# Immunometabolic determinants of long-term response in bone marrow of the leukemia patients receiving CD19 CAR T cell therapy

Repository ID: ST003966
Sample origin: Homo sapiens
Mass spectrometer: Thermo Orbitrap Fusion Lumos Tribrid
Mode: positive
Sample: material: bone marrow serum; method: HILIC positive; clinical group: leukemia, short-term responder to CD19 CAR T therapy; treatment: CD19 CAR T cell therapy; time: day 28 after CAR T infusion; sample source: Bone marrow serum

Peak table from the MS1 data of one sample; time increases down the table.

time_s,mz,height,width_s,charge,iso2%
440,227.050,1.0e6,2,-,-
440,390.051,9.1e5,3,-,-
440,379.083,6.1e5,2,-,-
440,308.049,6.0e5,2,-,-
440,309.053,6.0e5,2,-,-
440,226.988,5.9e5,4,-,-
440,128.954,5.5e5,2,-,-
440,572.065,1.5e6,2,-,-
440,284.972,1.0e6,3,-,-
440,292.960,6.8e5,3,-,-
441,652.052,1.3e6,2,-,-
441,366.037,1.2e6,2,-,-
441,408.961,8.2e5,3,-,-
441,448.040,7.8e5,2,-,-
441,158.964,5.3e5,3,-,-
441,246.951,7.4e5,4,-,-
442,299.009,1.5e6,8,-,-
443,284.993,7.7e5,3,-,-
443,322.970,6.6e5,5,-,-
443,432.960,1.1e6,4,-,-
443,128.754,4.1e5,6,-,-
444,283.014,1.2e6,9,-,-
444,108.250,1.0e6,7,-,-
444,336.986,8.5e5,6,-,-
444,108.253,7.0e5,7,-,-
444,87.750,8.4e5,7,-,-
444,87.751,7.7e5,7,-,-
445,681.018,1.2e6,6,-,-
445,418.989,1.0e6,6,-,-
445,269.994,7.8e5,5,-,-
445,365.017,6.3e5,5,-,-
445,128.751,5.6e5,7,-,-
445,720.014,1.7e6,6,2,-
445,763.021,1.1e6,6,-,-
445,273.801,5.4e5,4,-,-
446,165.013,1.5e6,4,-,-
446,297.989,5.2e5,6,-,-
446,116.992,5.0e5,3,-,-
447,104.997,1.5e6,9,-,-
448,408.961,5.7e5,7,-,-
448,269.031,5.0e5,5,-,-
448,538.968,4.2e5,4,-,-
448,406.043,3.9e5,3,-,-
448,158.964,3.2e5,4,-,-
448,408.060,2.6e5,4,-,-
449,98.058,1.6e6,3,-,-
449,324.041,1.0e6,5,-,-
449,556.995,1.0e6,5,-,-
449,374.962,6.9e5,5,-,-
449,580.115,6.1e5,4,-,-
449,246.951,4.8e5,5,-,-
449,326.957,4.3e5,4,-,-
449,392.016,2.7e5,3,-,-
449,498.113,1.0e6,5,-,-
449,116.071,7.6e5,10,-,-
449,584.029,7.4e5,4,-,-
449,195.996,7.4e5,2,-,-
449,335.110,3.7e5,4,-,-
449,488.047,3.3e5,4,-,-
449,242.037,3.0e5,5,-,-
449,584.984,2.7e5,2,-,-
450,502.026,1.6e6,3,-,-
450,252.104,8.3e5,8,-,-
450,638.999,7.5e5,4,-,-
450,666.032,5.0e5,3,-,-
450,456.966,4.1e5,4,-,-
450,277.999,4.1e5,2,-,-
450,72.081,3.7e5,13,-,-
451,292.960,1.0e6,5,-,-
451,128.953,9.2e5,6,-,-
451,721.001,4.4e5,4,-,-
451,490.963,4.1e5,4,-,-
451,526.988,2.9e5,3,-,-
451,228.022,1.8e5,2,-,-
451,186.986,9.6e5,7,-,-
451,104.987,6.3e5,5,-,-
452,601.029,4.7e5,3,-,-
452,76.076,1.7e6,2,-,-
452,519.026,1.2e6,3,-,-
452,166.017,9.3e5,3,-,-
452,204.123,6.6e5,3,-,-
452,118.086,6.0e5,30,-,-
452,241.155,4.8e5,3,-,-
452,106.086,3.4e5,2,-,-
453,194.117,9.2e5,4,-,-
453,436.017,8.8e5,4,-,-
453,162.998,8.4e5,2,-,-
453,184.980,6.5e5,3,-,-
453,266.983,4.5e5,3,-,-
453,336.116,3.0e5,3,-,-
453,348.986,2.6e5,2,-,-
453,314.134,2.5e5,5,-,-
453,201.073,2.0e5,28,-,-
454,277.089,2.9e5,4,-,-
454,179.079,1.9e5,4,-,-
454,228.997,1.7e5,3,-,-
454,98.058,1.2e6,5,-,-
454,202.969,5.1e5,15,-,-
454,104.988,4.3e5,5,-,-
454,421.233,2.9e5,25,-,-
454,92.037,1.7e5,8,-,-
454,376.972,1.6e5,4,-,-
454,352.246,1.5e5,15,-,-
455,292.960,1.2e6,4,-,-
455,104.997,6.5e5,15,-,-
455,416.110,6.0e5,5,-,-
455,374.963,5.8e5,4,-,-
455,456.966,3.3e5,4,-,-
455,448.978,2.9e5,6,-,-
455,721.001,2.8e5,2,-,-
455,580.115,2.7e5,4,-,-
455,268.972,2.6e5,4,-,-
455,333.973,2.4e5,25,-,-
455,127.140,1.9e5,10,-,-
455,147.998,1.8e5,4,-,-
455,508.991,1.6e5,16,-,-
455,336.986,1.5e5,7,-,-
455,80.131,1.4e6,2,-,-
455,284.972,1.3e6,12,-,-
455,556.995,9.8e5,4,-,-
455,498.112,4.8e5,4,-,-
455,366.975,4.3e5,5,-,-
455,83.060,4.1e5,8,-,-
455,326.056,4.0e5,5,-,-
455,538.968,2.4e5,3,-,-
455,182.048,2.4e5,4,-,-
455,490.963,2.3e5,4,-,-
455,311.009,2.1e5,12,-,-
455,280.188,2.0e5,9,-,-
455,226.012,2.0e5,4,-,-
456,476.047,1.6e6,3,1,19
456,244.954,1.2e6,4,-,-
456,558.050,7.9e5,3,-,-
456,408.309,3.1e5,18,-,-
456,230.038,1.4e6,3,-,-
456,104.999,1.9e5,15,-,-
456,467.158,1.6e5,5,-,-
457,104.071,9.5e5,5,-,-
457,292.069,4.2e5,3,-,-
457,228.997,2.0e5,3,-,-
457,328.967,1.9e5,5,-,-
458,80.131,1.6e6,7,-,-
458,521.035,1.2e6,2,-,-
458,437.023,1.1e6,2,-,-
458,249.026,9.1e5,3,-,-
458,76.076,8.6e5,6,-,-
458,166.017,4.3e5,2,-,-
458,519.025,3.9e5,2,-,-
458,601.029,1.8e5,2,-,-
458,162.998,1.7e6,2,-,-
458,184.980,1.6e6,3,-,-
458,246.963,2.8e5,3,-,-
458,512.991,1.7e5,3,-,-
459,266.983,1.2e6,3,-,-
459,74.096,6.7e5,15,-,-
459,348.986,6.4e5,3,-,-
459,140.068,5.1e5,17,-,-
459,430.989,3.9e5,3,-,-
459,132.102,2.1e5,29,-,-
459,267.089,1.7e6,4,1,-
459,292.960,1.0e6,11,-,-
459,282.978,3.6e5,10,-,-
459,263.137,3.2e5,9,-,-
459,349.092,3.1e5,3,-,-
459,456.966,3.0e5,8,-,-
459,144.102,2.8e5,4,-,-
459,166.084,2.5e5,4,-,-
459,150.998,2.2e5,6,-,-
459,399.148,2.1e5,19,-,-
459,315.004,1.8e5,10,-,-
459,721.002,1.8e5,4,-,-
460,271.002,9.0e5,8,-,-
460,357.261,6.6e5,33,1,-
460,226.988,6.5e5,18,-,-
460,251.137,6.1e5,14,-,-
460,250.178,4.1e5,26,-,-
460,322.970,3.7e5,17,-,-
460,316.116,3.3e5,18,-,-
460,408.960,3.2e5,9,-,-
460,362.957,3.0e5,23,-,-
460,300.121,2.9e5,24,-,-
460,314.238,2.5e5,26,-,-
460,168.099,2.4e5,4,-,-
460,273.167,2.1e5,26,-,-
460,118.972,2.1e5,20,-,-
460,268.967,1.9e5,2,-,-
460,271.973,1.8e5,18,-,-
461,305.157,1.8e5,22,-,-
461,176.128,3.6e5,4,-,-
461,198.110,2.6e5,4,-,-
462,313.235,1.5e6,31,-,-
462,173.078,1.2e6,38,-,-
462,178.287,3.0e5,4,-,-
462,341.266,2.7e5,22,-,-
462,252.157,2.3e5,12,-,-
462,215.125,2.0e5,18,-,-
462,170.025,1.7e5,6,-,-
462,201.984,1.0e6,3,-,-
462,143.082,6.4e5,3,-,-
462,267.930,5.7e5,3,-,-
